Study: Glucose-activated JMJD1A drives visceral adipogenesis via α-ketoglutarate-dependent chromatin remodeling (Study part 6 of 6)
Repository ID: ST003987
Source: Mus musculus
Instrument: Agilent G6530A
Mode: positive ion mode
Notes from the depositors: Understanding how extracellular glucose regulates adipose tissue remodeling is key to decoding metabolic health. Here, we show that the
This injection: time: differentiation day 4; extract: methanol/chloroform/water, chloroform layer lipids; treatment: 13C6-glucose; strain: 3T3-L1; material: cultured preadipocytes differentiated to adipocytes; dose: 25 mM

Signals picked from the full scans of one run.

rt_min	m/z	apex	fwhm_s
8.73	850.557	2.8e2	7
8.74	836.540	1.1e3	9
8.74	199.170	3.2e2	7
8.74	165.079	3.1e2	15
8.74	552.496	2.8e2	9
8.75	111.089	4.5e2	35
8.75	727.511	3.3e2	11
8.75	693.990	3.0e2	21
8.76	786.523	4.3e2	9
8.76	812.543	4.0e2	12
8.76	297.243	3.1e2	10
8.76	777.230	2.8e2	3
8.78	399.345	1.2e3	12
8.78	584.539	4.7e2	5
8.78	586.543	4.6e2	7
8.78	551.499	4.0e2	10
8.78	583.538	3.7e2	10
8.78	188.130	3.7e2	31
8.78	109.075	3.5e2	13
8.78	185.114	2.7e2	11
8.79	583.532	5.6e2	5
8.79	776.231	4.2e2	5
8.79	639.533	4.1e2	5
8.79	427.374	3.7e2	9
8.79	850.575	2.9e2	5
8.81	854.060	3.8e2	56
8.81	425.362	3.7e2	17
8.81	798.545	3.6e2	10
8.81	448.292	2.8e2	5
8.82	725.550	1.1e3	5
8.82	611.540	1.0e3	9
8.82	101.067	5.0e2	14
8.82	768.544	3.8e2	10
8.82	871.565	3.6e2	6
8.82	767.541	3.5e2	11
8.83	686.532	5.2e2	7
8.83	737.553	3.8e2	6
8.83	127.085	3.0e2	4
8.84	734.542	6.5e2	7
8.84	733.542	6.0e2	7
